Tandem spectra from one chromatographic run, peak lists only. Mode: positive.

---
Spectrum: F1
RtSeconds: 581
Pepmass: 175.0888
mz: [89.031, 99.074, 103.025, 104.051, 105.027, 105.075, 106.061, 112.017, 119.044, 120.081, 130.074, 131.060, 132.068, 135.050, 145.072, 160.068, 161.080, 175.085]
intensity: [39, 25, 26, 53, 44, 27, 82, 36, 27, 31, 38, 34, 50, 30, 24, 22, 38, 100]

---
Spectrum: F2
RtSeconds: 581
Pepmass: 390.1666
mz: [103.046, 108.104, 115.054, 121.062, 123.084, 130.041, 149.024, 167.908, 259.129, 268.083, 277.096, 283.115, 284.097, 286.147, 291.115, 296.090, 299.152, 301.058, 303.144, 306.125, 309.096, 325.113, 327.086, 329.073, 330.035, 343.153, 344.183, 354.143, 370.145, 371.091, 371.261, 372.274, 373.194, 374.172, 375.153, 388.157]
intensity: [18, 13, 15, 23, 14, 22, 41, 14, 14, 13, 20, 14, 20, 13, 14, 18, 21, 20, 15, 15, 19, 17, 13, 15, 13, 24, 13, 17, 16, 100, 13, 14, 18, 20, 18, 31]

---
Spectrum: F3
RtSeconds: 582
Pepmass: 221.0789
mz: [91.049, 92.046, 94.060, 95.054, 102.029, 103.049, 104.041, 105.068, 106.053, 107.071, 108.074, 109.047, 113.030, 114.040, 115.053, 116.066, 117.062, 118.058, 120.042, 125.018, 130.059, 131.054, 135.083, 136.073, 139.056, 140.051, 142.006, 142.063, 146.073, 148.072, 151.035, 165.052, 166.070, 168.063, 169.079, 193.075]
intensity: [14, 20, 11, 12, 13, 12, 13, 31, 19, 12, 17, 13, 58, 20, 94, 20, 13, 25, 13, 14, 13, 15, 23, 16, 100, 58, 14, 10, 18, 11, 12, 22, 18, 11, 24, 30]

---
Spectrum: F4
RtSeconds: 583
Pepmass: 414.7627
mz: [95.057, 98.093, 103.046, 107.056, 109.096, 123.122, 133.090, 211.062, 263.007, 271.114, 283.151, 287.125, 302.088, 315.092, 320.105, 321.138, 322.139, 331.214, 334.259, 335.119, 339.171, 341.159, 345.138, 356.131, 362.252, 368.097, 379.164, 381.297, 382.305, 384.239, 396.323, 397.138, 398.121, 399.140, 412.319, 413.163]
intensity: [7, 55, 7, 9, 8, 7, 7, 8, 7, 8, 17, 12, 7, 18, 7, 8, 13, 7, 8, 10, 7, 10, 7, 7, 7, 8, 7, 7, 12, 7, 15, 9, 20, 10, 100, 19]

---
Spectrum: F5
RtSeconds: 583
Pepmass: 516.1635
mz: [98.096, 99.067, 110.068, 111.037, 255.095, 261.156, 263.075, 265.063, 270.081, 274.105, 275.081, 291.198, 305.105, 307.127, 309.085, 317.122, 319.174, 322.176, 334.163, 339.144, 343.177, 362.209, 383.140, 406.124, 407.129, 409.105, 432.140, 436.253, 439.233, 441.136, 467.314, 498.160, 499.174, 500.146, 503.426, 514.216]
intensity: [8, 8, 7, 9, 7, 8, 7, 7, 14, 13, 9, 7, 9, 10, 10, 9, 8, 11, 8, 8, 9, 7, 12, 100, 35, 8, 9, 8, 8, 9, 8, 24, 11, 8, 8, 40]

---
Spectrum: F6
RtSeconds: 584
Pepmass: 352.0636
mz: [94.072, 105.054, 107.050, 108.045, 110.055, 121.057, 124.030, 125.060, 128.927, 157.079, 159.097, 265.146, 272.134, 273.060, 289.054, 290.110, 292.051, 298.134, 304.099, 304.205, 305.204, 315.176, 316.046, 317.049, 318.039, 319.016, 320.091, 325.147, 329.080, 333.140, 334.052, 335.057, 336.057, 336.156, 337.125, 350.153]
intensity: [3, 3, 2, 7, 4, 3, 2, 2, 3, 3, 3, 6, 5, 4, 8, 3, 3, 3, 3, 4, 4, 2, 21, 48, 5, 3, 3, 4, 2, 6, 100, 19, 8, 5, 2, 8]

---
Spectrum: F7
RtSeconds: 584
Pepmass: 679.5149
mz: [109.059, 150.053, 273.172, 285.119, 286.148, 287.025, 287.154, 298.137, 308.118, 320.082, 328.103, 337.098, 344.135, 353.145, 364.213, 388.176, 393.123, 394.125, 395.158, 396.072, 398.152, 408.169, 409.179, 417.156, 430.153, 431.159, 460.212, 464.110, 473.065, 482.670, 506.026, 545.195, 565.648, 646.241, 663.445, 677.230]
intensity: [21, 21, 19, 36, 25, 22, 21, 27, 33, 30, 20, 20, 23, 21, 21, 20, 29, 25, 45, 21, 30, 100, 52, 20, 97, 52, 20, 27, 22, 20, 20, 19, 22, 22, 38, 31]

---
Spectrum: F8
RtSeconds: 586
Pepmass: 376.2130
mz: [91.056, 95.010, 97.019, 109.024, 110.049, 113.109, 121.058, 123.042, 125.018, 130.059, 130.160, 137.020, 165.012, 247.053, 258.044, 267.149, 279.070, 292.100, 300.114, 301.083, 313.073, 314.170, 315.109, 317.086, 330.184, 334.147, 342.077, 345.115, 345.198, 348.165, 357.202, 358.164, 359.122, 360.125, 361.124, 374.180]
intensity: [10, 100, 12, 13, 11, 9, 9, 59, 13, 13, 23, 37, 11, 26, 9, 9, 11, 10, 13, 10, 11, 9, 10, 13, 15, 12, 18, 9, 11, 9, 11, 15, 16, 28, 11, 28]

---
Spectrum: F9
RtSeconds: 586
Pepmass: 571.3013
mz: [130.065, 131.067, 286.155, 287.159]
intensity: [72, 9, 100, 19]

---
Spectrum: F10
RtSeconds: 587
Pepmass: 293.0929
mz: [95.041, 103.050, 106.059, 107.042, 112.072, 115.954, 119.057, 121.031, 121.081, 124.016, 128.046, 131.062, 134.053, 140.047, 141.001, 144.043, 154.023, 155.034, 192.096, 217.078, 224.074, 232.067, 257.092, 260.063, 261.085, 262.111, 264.107, 273.054, 274.096, 275.081, 276.141, 277.112, 277.262, 278.132, 291.163, 293.090]
intensity: [4, 9, 3, 2, 3, 2, 3, 2, 4, 3, 3, 3, 3, 3, 2, 3, 3, 2, 3, 2, 3, 3, 6, 3, 4, 2, 2, 2, 3, 13, 7, 7, 2, 2, 6, 100]

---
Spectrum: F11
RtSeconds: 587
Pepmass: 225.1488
mz: [96.039, 98.091, 100.109, 102.034, 105.049, 106.050, 108.076, 109.074, 111.050, 115.051, 117.053, 119.069, 122.062, 123.090, 128.054, 129.050, 130.065, 131.062, 132.057, 133.082, 135.083, 136.030, 140.058, 144.044, 146.064, 147.126, 152.152, 154.069, 155.072, 156.044, 165.084, 170.053, 181.083, 182.087, 183.127, 194.023]
intensity: [7, 8, 13, 11, 9, 9, 18, 9, 8, 100, 8, 7, 7, 7, 32, 27, 13, 7, 9, 8, 7, 9, 7, 8, 12, 8, 7, 88, 66, 12, 8, 7, 29, 36, 8, 14]

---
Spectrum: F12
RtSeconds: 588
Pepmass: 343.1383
mz: [92.052, 98.054, 104.048, 105.048, 110.091, 115.059, 118.061, 120.053, 121.029, 129.059, 133.023, 149.025, 150.036, 253.090, 255.086, 259.106, 262.110, 267.078, 269.100, 275.091, 281.101, 282.115, 283.102, 285.089, 286.131, 291.157, 295.078, 298.081, 299.133, 308.123, 309.152, 324.144, 325.022, 325.137, 326.150, 341.154]
intensity: [3, 3, 3, 4, 3, 3, 5, 3, 11, 3, 3, 11, 3, 3, 10, 3, 3, 3, 6, 3, 100, 15, 4, 4, 3, 3, 3, 3, 3, 5, 3, 4, 5, 13, 4, 6]

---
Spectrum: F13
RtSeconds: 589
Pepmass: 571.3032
mz: [130.065, 131.065, 284.133, 286.155, 287.157, 288.162]
intensity: [70, 8, 4, 100, 19, 3]

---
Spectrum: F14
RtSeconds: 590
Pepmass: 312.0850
mz: [94.060, 96.044, 105.057, 109.071, 110.060, 112.043, 120.084, 121.084, 130.150, 132.055, 133.076, 134.078, 135.063, 136.062, 138.105, 144.072, 147.058, 148.040, 163.058, 255.107, 265.058, 265.148, 266.076, 270.268, 271.198, 275.199, 279.083, 279.267, 285.140, 286.054, 292.159, 293.171, 294.090, 295.114, 296.147, 310.102]
intensity: [57, 100, 33, 27, 31, 31, 78, 32, 27, 30, 56, 57, 70, 56, 27, 27, 33, 84, 78, 27, 29, 42, 28, 29, 45, 35, 31, 28, 29, 30, 35, 31, 35, 90, 60, 66]

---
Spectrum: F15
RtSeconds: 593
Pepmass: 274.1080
mz: [95.057, 102.068, 102.989, 103.050, 104.056, 105.066, 106.067, 107.033, 108.044, 110.083, 115.056, 117.055, 119.042, 122.063, 129.894, 130.072, 160.091, 168.091, 169.072, 174.090, 182.109, 222.084, 237.101, 256.022, 257.144, 258.092, 258.198, 259.077, 260.077, 260.155, 272.169, 274.110]
intensity: [2, 2, 4, 3, 3, 4, 4, 2, 7, 3, 5, 5, 4, 1, 2, 3, 3, 2, 6, 2, 2, 2, 2, 3, 6, 5, 2, 8, 2, 2, 2, 100]

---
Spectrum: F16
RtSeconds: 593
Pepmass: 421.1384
mz: [100.105, 112.041, 121.062, 129.050, 130.059, 132.058, 259.079, 260.084, 261.104, 266.076, 268.286, 275.168, 278.113, 279.108, 285.105, 290.151, 292.073, 292.181, 296.150, 333.144, 335.136, 337.069, 344.072, 346.132, 350.125, 357.100, 377.180, 378.072, 378.203, 387.243, 402.135, 403.155, 404.168, 405.145, 406.205, 419.183]
intensity: [8, 8, 10, 22, 13, 11, 12, 11, 9, 8, 8, 9, 100, 31, 9, 8, 10, 12, 13, 8, 8, 14, 9, 12, 8, 10, 9, 10, 15, 8, 10, 11, 21, 13, 11, 24]

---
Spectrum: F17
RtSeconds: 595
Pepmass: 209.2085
mz: [91.055, 95.047, 97.043, 98.000, 98.056, 100.106, 103.048, 104.057, 106.061, 107.057, 108.068, 109.088, 112.021, 113.063, 114.094, 115.056, 118.061, 119.050, 121.073, 122.088, 123.090, 126.073, 127.123, 128.128, 130.056, 135.085, 136.098, 137.069, 138.131, 140.092, 148.044, 153.071, 162.030, 163.118, 183.160, 195.196]
intensity: [2, 7, 3, 4, 18, 7, 3, 3, 2, 2, 9, 3, 4, 3, 4, 22, 3, 3, 5, 3, 3, 3, 100, 11, 4, 4, 3, 3, 9, 3, 3, 3, 2, 4, 3, 2]

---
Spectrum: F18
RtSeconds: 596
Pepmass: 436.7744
mz: [102.043, 105.063, 110.068, 132.083, 141.062, 145.067, 154.061, 187.055, 267.260, 270.060, 271.093, 273.073, 289.119, 290.128, 291.270, 292.116, 293.179, 296.097, 299.000, 306.090, 308.083, 312.113, 317.866, 349.139, 380.161, 396.184, 398.346, 401.189, 403.150, 404.113, 417.169, 418.140, 419.140, 420.142, 434.084, 435.171]
intensity: [38, 37, 45, 52, 64, 40, 41, 36, 43, 37, 37, 44, 39, 40, 36, 37, 68, 38, 36, 46, 36, 64, 38, 41, 44, 52, 42, 63, 52, 38, 42, 47, 74, 100, 43, 51]

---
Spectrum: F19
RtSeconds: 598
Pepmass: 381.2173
mz: [98.036, 106.068, 107.075, 109.027, 117.055, 118.065, 119.073, 130.070, 132.078, 133.081, 134.095, 142.084, 145.080, 174.130, 182.107, 291.121, 295.115, 306.137, 307.134, 319.122, 323.132, 325.151, 326.153, 334.108, 347.154, 348.130, 353.170, 361.177, 362.156, 363.192, 364.165, 365.154, 375.982, 379.189, 379.674, 381.214]
intensity: [4, 11, 6, 4, 16, 10, 7, 5, 20, 6, 6, 8, 11, 22, 5, 5, 7, 4, 9, 5, 5, 15, 8, 5, 8, 7, 6, 6, 5, 5, 10, 6, 5, 16, 5, 100]

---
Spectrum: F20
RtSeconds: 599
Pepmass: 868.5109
mz: [258.038, 280.968, 298.083, 320.116, 325.109, 340.147, 342.059, 352.112, 352.179, 373.076, 374.096, 389.172, 400.097, 405.107, 421.018, 423.114, 426.076, 441.076, 445.265, 454.158, 457.241, 488.173, 505.259, 520.983, 540.095, 561.352, 563.053, 578.651, 585.146, 587.131, 662.132, 705.271, 733.300, 748.208, 837.870, 854.312]
intensity: [55, 55, 100, 82, 72, 55, 67, 65, 68, 57, 73, 58, 57, 78, 65, 58, 75, 55, 62, 65, 65, 60, 57, 63, 85, 60, 68, 58, 93, 77, 82, 62, 68, 57, 65, 65]

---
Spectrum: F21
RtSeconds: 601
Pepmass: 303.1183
mz: [130.062, 253.075, 267.090, 285.105, 286.108, 287.113]
intensity: [4, 4, 3, 100, 19, 3]

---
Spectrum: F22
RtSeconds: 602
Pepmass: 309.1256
mz: [91.046, 92.048, 99.051, 103.051, 105.071, 106.070, 107.050, 118.053, 119.070, 120.079, 123.129, 128.052, 129.068, 134.062, 139.046, 146.061, 147.059, 154.061, 220.099, 245.109, 252.093, 264.125, 272.101, 278.079, 279.055, 280.054, 281.124, 282.150, 290.113, 291.123, 292.132, 293.102, 293.229, 294.077, 307.192, 309.122]
intensity: [21, 8, 6, 40, 7, 31, 40, 9, 9, 7, 7, 14, 6, 13, 10, 7, 7, 8, 7, 10, 7, 7, 17, 7, 7, 7, 78, 12, 90, 40, 15, 25, 7, 9, 13, 100]

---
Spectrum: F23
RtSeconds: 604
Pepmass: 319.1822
mz: [103.055, 106.057, 130.063, 274.153, 275.153, 276.144, 300.127, 301.151, 303.148, 304.152, 317.162, 319.179]
intensity: [1, 1, 1, 1, 8, 3, 2, 2, 56, 13, 2, 100]

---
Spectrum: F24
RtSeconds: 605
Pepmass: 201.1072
mz: [66.059, 79.093, 91.048, 93.040, 94.047, 95.058, 102.061, 103.052, 104.054, 104.978, 105.060, 105.876, 106.075, 107.052, 115.054, 117.048, 118.033, 119.045, 123.995, 125.064, 128.080, 131.158, 132.921, 133.050, 134.026, 145.081, 157.955, 185.076]
intensity: [3, 4, 23, 13, 10, 6, 8, 32, 18, 7, 49, 10, 13, 100, 30, 18, 13, 11, 10, 9, 16, 3, 3, 15, 13, 13, 3, 7]

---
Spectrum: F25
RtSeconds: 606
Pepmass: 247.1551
mz: [91.050, 92.053, 100.074, 103.052, 104.056, 105.069, 113.034, 115.051, 117.067, 118.066, 119.073, 120.079, 121.082, 130.063, 174.128]
intensity: [7, 2, 3, 70, 8, 12, 14, 3, 3, 4, 2, 100, 9, 2, 4]

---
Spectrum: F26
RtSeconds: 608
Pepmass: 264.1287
mz: [94.038, 96.052, 103.053, 104.064, 105.074, 106.034, 107.041, 108.044, 109.048, 110.060, 112.015, 113.027, 117.051, 118.044, 119.048, 120.085, 121.052, 122.057, 123.065, 124.060, 133.043, 134.047, 135.053, 136.064, 137.046, 139.015, 148.068, 149.069, 178.135, 181.045, 196.064, 197.072, 259.121, 262.109, 262.212, 264.128]
intensity: [6, 5, 2, 1, 1, 2, 5, 5, 3, 1, 1, 1, 1, 1, 1, 2, 10, 15, 17, 2, 2, 1, 3, 1, 1, 1, 4, 1, 1, 2, 5, 1, 1, 1, 1, 100]

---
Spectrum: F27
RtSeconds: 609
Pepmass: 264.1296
mz: [91.054, 93.025, 94.037, 95.047, 96.051, 99.005, 100.072, 106.042, 107.034, 108.046, 109.046, 112.009, 113.029, 117.060, 118.052, 119.030, 120.048, 121.048, 122.057, 123.065, 124.063, 133.043, 134.049, 135.058, 136.060, 137.037, 140.032, 148.063, 149.066, 153.040, 164.015, 181.048, 196.067, 208.078, 262.120, 264.128]
intensity: [1, 1, 6, 2, 7, 1, 1, 3, 3, 5, 3, 2, 1, 1, 1, 3, 1, 17, 21, 22, 1, 4, 3, 5, 2, 1, 1, 6, 2, 1, 2, 2, 10, 2, 1, 100]

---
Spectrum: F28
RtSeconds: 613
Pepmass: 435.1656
mz: [107.048, 120.075, 125.059, 130.063, 138.041, 157.085, 263.088, 264.120, 299.111, 301.106, 303.154, 311.093, 313.073, 321.102, 331.073, 336.145, 346.107, 355.120, 356.122, 366.105, 367.125, 368.118, 370.111, 384.128, 387.144, 387.262, 388.141, 399.150, 400.171, 405.133, 417.155, 418.147, 419.170, 432.356, 433.178, 433.350]
intensity: [36, 12, 6, 9, 8, 5, 17, 10, 6, 7, 6, 7, 6, 5, 6, 5, 7, 18, 8, 7, 19, 5, 6, 8, 49, 6, 8, 19, 8, 6, 100, 25, 6, 8, 15, 23]

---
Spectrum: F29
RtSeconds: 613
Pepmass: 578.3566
mz: [107.073, 136.077, 158.080, 171.135, 199.158, 258.115, 263.141, 268.093, 281.145, 282.149, 291.116, 291.222, 298.083, 298.215, 299.155, 299.210, 304.103, 319.118, 336.155, 338.134, 351.165, 354.162, 355.124, 377.137, 380.219, 433.283, 460.165, 461.270, 462.280, 479.274, 544.137, 560.356, 563.217, 564.212, 576.376, 578.363]
intensity: [5, 11, 5, 5, 5, 6, 7, 6, 55, 15, 5, 5, 5, 34, 6, 7, 6, 5, 7, 5, 6, 6, 6, 5, 29, 17, 5, 42, 6, 9, 6, 5, 5, 5, 34, 100]

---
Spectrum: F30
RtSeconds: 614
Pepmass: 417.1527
mz: [95.093, 98.092, 101.051, 115.050, 120.028, 126.051, 147.084, 148.111, 255.163, 268.041, 271.101, 272.118, 290.081, 300.068, 303.091, 306.072, 312.151, 318.111, 323.190, 348.142, 354.114, 355.117, 357.115, 373.046, 387.137, 390.173, 390.285, 397.131, 398.148, 399.150, 400.153, 401.154, 414.332, 415.207, 415.335, 417.155]
intensity: [6, 27, 7, 10, 7, 6, 7, 6, 5, 6, 6, 6, 7, 5, 5, 6, 9, 6, 5, 6, 7, 5, 10, 9, 24, 9, 6, 11, 15, 6, 14, 10, 13, 15, 100, 61]

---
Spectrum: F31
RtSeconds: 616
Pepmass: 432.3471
mz: [98.093, 99.096, 115.058, 121.097, 125.052, 130.064, 269.202, 367.122, 376.166, 387.129, 398.328, 402.144, 412.320, 413.333, 414.148, 414.337, 417.154, 430.331, 432.347]
intensity: [8, 1, 1, 1, 1, 1, 1, 1, 1, 1, 2, 1, 2, 1, 1, 1, 4, 43, 100]

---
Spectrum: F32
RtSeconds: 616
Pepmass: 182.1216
mz: [91.046, 92.044, 93.046, 93.905, 94.059, 95.041, 97.023, 99.012, 103.045, 106.065, 107.052, 109.032, 109.094, 110.092, 112.109, 118.942, 120.073, 121.075, 122.056, 123.090, 134.065, 136.961, 137.090, 149.985, 150.098, 152.046, 152.995]
intensity: [12, 11, 28, 4, 44, 6, 10, 10, 4, 19, 13, 6, 39, 10, 16, 11, 6, 21, 100, 9, 9, 6, 23, 5, 13, 12, 13]

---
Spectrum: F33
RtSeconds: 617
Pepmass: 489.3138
mz: [108.092, 119.049, 120.041, 128.062, 143.083, 169.036, 197.089, 264.133, 265.145, 269.097, 275.170, 282.108, 283.083, 286.154, 296.112, 302.135, 318.142, 319.142, 322.202, 324.142, 328.183, 333.082, 335.144, 343.112, 344.153, 356.095, 359.164, 360.203, 362.160, 367.158, 398.185, 412.193, 423.128, 471.312, 474.275, 487.236]
intensity: [16, 17, 17, 16, 25, 17, 17, 100, 30, 21, 18, 17, 24, 16, 18, 27, 22, 18, 16, 20, 26, 17, 22, 16, 23, 17, 19, 20, 35, 37, 19, 16, 17, 19, 18, 57]

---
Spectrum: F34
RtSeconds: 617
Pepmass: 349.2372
mz: [91.053, 105.037, 105.087, 108.051, 111.022, 117.099, 118.057, 120.045, 121.052, 130.062, 144.089, 202.109, 250.104, 254.292, 265.088, 273.105, 277.130, 282.094, 286.157, 288.148, 290.146, 295.215, 300.083, 302.133, 307.109, 307.196, 309.172, 323.177, 330.123, 331.094, 332.206, 333.073, 333.185, 334.113, 347.188, 349.235]
intensity: [3, 3, 3, 3, 3, 2, 3, 4, 4, 4, 3, 3, 2, 3, 2, 6, 3, 4, 7, 7, 4, 4, 3, 3, 4, 3, 3, 3, 5, 3, 4, 3, 3, 3, 10, 100]

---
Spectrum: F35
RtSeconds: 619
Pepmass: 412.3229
mz: [98.095, 99.094, 105.065, 107.078, 111.056, 115.047, 118.063, 120.078, 123.093, 126.140, 134.059, 184.133, 233.896, 276.123, 286.104, 305.106, 320.092, 322.140, 326.156, 333.202, 342.325, 349.105, 350.123, 367.117, 370.308, 371.306, 378.267, 394.133, 394.284, 395.102, 396.171, 396.309, 410.124, 410.301, 412.318]
intensity: [16, 6, 1, 2, 1, 2, 1, 1, 1, 1, 1, 1, 1, 1, 1, 1, 1, 1, 1, 1, 3, 1, 2, 2, 7, 2, 2, 2, 1, 2, 1, 1, 2, 22, 100]

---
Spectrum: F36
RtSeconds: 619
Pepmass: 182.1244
mz: [94.055, 94.993, 95.055, 96.866, 97.060, 97.966, 99.047, 103.054, 106.068, 107.063, 107.995, 108.073, 108.999, 109.087, 111.016, 111.084, 111.902, 112.069, 113.061, 113.965, 121.058, 122.056, 123.103, 124.104, 125.063, 133.071, 136.023, 137.078, 138.083, 139.089, 140.087, 150.124, 151.086, 180.186]
intensity: [41, 5, 100, 4, 4, 15, 4, 16, 34, 20, 20, 29, 16, 38, 7, 13, 4, 8, 17, 22, 12, 20, 10, 10, 57, 16, 7, 13, 94, 61, 16, 19, 23, 6]

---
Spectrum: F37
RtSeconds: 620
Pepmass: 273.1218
mz: [94.060, 95.050, 96.012, 100.073, 103.054, 104.052, 105.067, 106.059, 107.056, 110.033, 114.049, 116.053, 117.063, 118.061, 119.051, 120.064, 123.094, 125.106, 130.114, 133.056, 138.071, 140.043, 141.060, 143.078, 144.073, 167.052, 180.114, 200.098, 206.085, 228.995, 247.140, 253.109, 256.135, 266.091, 271.126, 271.222]
intensity: [23, 29, 29, 28, 66, 100, 33, 21, 41, 31, 31, 24, 25, 58, 25, 31, 17, 34, 24, 35, 22, 19, 19, 27, 48, 19, 24, 24, 18, 21, 16, 22, 24, 27, 23, 19]

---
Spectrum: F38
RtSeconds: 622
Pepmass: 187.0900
mz: [90.037, 91.048, 92.057, 93.043, 102.035, 103.051, 104.049, 105.053, 106.063, 107.046, 111.045, 112.038, 115.051, 116.049, 117.055, 118.044, 119.045, 120.046, 121.037, 128.045, 129.039, 130.061, 131.054, 132.055, 133.051, 134.057, 142.055, 143.061, 144.056, 145.054, 146.061, 159.091, 160.085, 169.085, 170.080, 187.090]
intensity: [6, 57, 12, 10, 6, 42, 38, 25, 8, 19, 6, 9, 63, 32, 45, 46, 100, 91, 9, 11, 24, 23, 12, 14, 11, 6, 13, 21, 7, 6, 25, 10, 9, 6, 10, 96]

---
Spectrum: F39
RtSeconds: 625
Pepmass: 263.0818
mz: [92.021, 95.043, 97.048, 103.052, 104.040, 105.028, 107.043, 108.050, 112.023, 113.025, 114.052, 115.057, 116.048, 117.052, 118.060, 119.066, 120.082, 121.051, 122.049, 123.060, 124.062, 126.060, 132.069, 134.065, 138.027, 139.022, 140.056, 148.057, 150.086, 261.082, 263.082]
intensity: [5, 6, 4, 19, 4, 5, 6, 10, 6, 5, 7, 10, 5, 6, 12, 8, 8, 7, 11, 4, 5, 6, 5, 5, 5, 5, 7, 5, 6, 5, 100]

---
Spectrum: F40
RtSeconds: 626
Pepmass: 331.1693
mz: [104.058, 105.065, 106.056, 107.083, 109.103, 113.030, 119.043, 120.068, 128.050, 132.044, 148.195, 166.946, 167.130, 183.064, 257.168, 268.094, 268.247, 270.123, 276.199, 284.136, 285.128, 286.179, 287.137, 288.085, 296.155, 297.129, 300.179, 302.169, 309.104, 311.077, 312.129, 314.142, 315.080, 317.166, 329.112, 329.216]
intensity: [30, 100, 24, 26, 26, 26, 60, 46, 24, 41, 27, 25, 22, 25, 24, 22, 27, 22, 30, 21, 22, 23, 41, 29, 27, 26, 31, 27, 22, 36, 24, 37, 40, 29, 46, 24]

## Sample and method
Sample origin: Bacteria (unidentified marine isolate)
MS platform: micrOTOF-Q II
Study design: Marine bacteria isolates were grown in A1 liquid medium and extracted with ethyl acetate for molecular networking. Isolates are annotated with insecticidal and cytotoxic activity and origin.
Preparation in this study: Cultures in A1 liquid medium extracted with ethyl acetate; reverse phase C18 LC-MS on micrOTOF-Q II, electrospray positive mode.
Material: bacterial culture extract
Medium: A1 liquid medium
Insecticidal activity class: C
Method: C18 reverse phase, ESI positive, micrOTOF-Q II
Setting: cnidarian-associated
Extract: ethyl acetate
Project: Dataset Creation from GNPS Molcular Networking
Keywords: Marine, Bacteria
